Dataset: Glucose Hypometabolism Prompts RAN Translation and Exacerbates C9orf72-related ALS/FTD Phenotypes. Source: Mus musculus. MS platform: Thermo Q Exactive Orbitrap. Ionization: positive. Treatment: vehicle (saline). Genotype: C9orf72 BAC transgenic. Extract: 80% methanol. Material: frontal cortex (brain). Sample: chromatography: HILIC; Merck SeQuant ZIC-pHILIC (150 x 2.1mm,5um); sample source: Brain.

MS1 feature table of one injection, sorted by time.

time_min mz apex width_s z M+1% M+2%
2.45 234.169 3.0e4 22 - - -
2.47 370.257 3.9e5 13 1 22 -
2.47 343.294 6.7e4 14 - - -
2.47 162.091 5.5e4 14 - - -
2.47 318.278 5.3e4 26 - - -
2.47 326.196 4.1e4 10 - - -
2.50 344.278 1.2e5 17 - - -
2.50 305.156 1.0e5 10 - - -
2.50 196.096 6.1e4 9 - - -
2.50 246.242 3.9e4 20 - - -
2.50 157.133 3.8e4 89 - - -
2.50 211.143 3.5e4 20 - - -
2.50 470.294 3.1e4 9 - - -
2.50 131.117 3.0e4 12 - - -
2.52 140.106 1.9e5 157 - - -
2.52 580.294 7.0e4 14 - - -
2.52 211.180 5.3e4 18 - - -
2.52 184.133 4.6e4 31 - - -
2.52 299.219 4.5e4 25 - - -
2.52 294.205 2.9e4 25 - - -
2.54 320.293 1.4e5 34 1 24 -
2.54 152.106 1.3e5 24 - - -
2.54 139.122 5.5e4 26 - - -
2.54 200.237 2.9e4 17 - - -
2.54 209.200 2.9e4 11 - - -
2.54 230.230 2.4e4 18 - - -
2.54 453.342 2.1e4 11 - - -
2.56 261.130 1.7e5 11 - - -
2.56 186.112 1.4e5 11 - - -
2.56 307.281 5.4e4 30 - - -
2.56 300.182 4.6e4 11 - - -
2.56 153.138 3.6e4 22 - - -
2.56 174.148 3.2e4 15 - - -
2.56 327.007 2.6e4 18 - - -
2.56 161.117 2.3e4 21 - - -
2.56 238.164 2.2e4 7 - - -
2.58 164.106 5.8e4 17 - - -
2.58 272.130 4.2e4 11 - - -
2.60 331.203 1.7e5 13 1 19 -
2.60 100.075 1.7e5 40 - - -
2.60 536.267 9.9e4 15 1 26 -
2.60 86.023 2.7e4 21 - - -
2.60 234.205 2.5e4 8 - - -
2.60 268.103 2.2e4 15 - - -
2.63 248.236 4.0e4 24 - - -
2.63 185.114 2.4e4 8 - - -
2.63 496.271 2.1e4 8 - - -
2.65 306.278 2.4e5 29 - - -
2.65 219.083 6.7e4 8 - - -
2.65 134.071 6.5e4 15 - - -
2.65 106.045 3.1e4 35 - - -
2.65 161.070 2.3e4 52 - - -
2.65 305.123 2.1e4 8 - - -
2.67 492.242 1.2e5 12 - - -
2.67 166.086 7.2e4 97 - - -
2.67 137.107 4.5e4 67 - - -
2.67 123.091 4.4e4 25 - - -
2.67 256.155 4.0e4 7 - - -
2.67 146.018 3.3e4 35 - - -
2.67 181.096 2.7e4 21 - - -
2.67 106.065 2.6e4 20 - - -
2.69 293.265 2.3e5 26 - - -
2.69 128.106 1.3e5 133 - - -
2.69 218.211 8.9e4 18 - - -
2.69 177.111 5.0e4 11 - - -
2.69 233.078 3.9e4 9 - - -
2.69 253.174 3.4e4 7 - - -
2.69 162.076 3.0e4 9 - - -
2.69 255.064 2.6e4 8 - - -
2.69 360.221 2.5e4 8 - - -
2.69 316.247 2.3e4 12 - - -
2.71 126.091 6.9e4 45 - - -
2.71 204.105 6.1e4 11 - - -
2.71 328.247 4.5e4 21 - - -
2.71 464.281 3.2e4 11 - - -
2.71 226.164 2.4e4 16 - - -
2.71 191.163 2.3e4 20 - - -
2.71 244.932 2.1e4 16 - - -
2.74 531.308 2.4e5 21 - - -
2.74 178.089 1.2e5 9 - - -
2.74 183.112 9.2e4 14 - - -
2.74 156.101 7.0e4 38 - - -
2.74 500.302 3.3e4 12 - - -
2.76 125.107 2.2e5 14 - - -
2.76 517.329 1.2e5 16 1 42 -
2.76 170.117 6.6e4 18 - - -
2.76 222.004 3.4e4 25 - - -
2.76 163.086 2.2e4 9 - - -
2.78 198.052 3.1e5 8 - - -
2.78 239.078 2.2e5 7 - - -
2.78 172.096 1.9e5 9 - - -
2.78 133.076 1.6e5 10 - - -
2.78 129.102 6.5e4 15 - - -
2.80 377.315 1.8e5 22 - - -
2.80 448.216 1.3e5 10 - - -
2.80 139.086 1.0e5 10 - - -
2.80 246.221 9.5e4 25 - - -
2.80 183.149 8.0e4 13 - - -
2.80 290.247 6.5e4 23 - - -
2.80 129.065 5.0e4 167 - - -
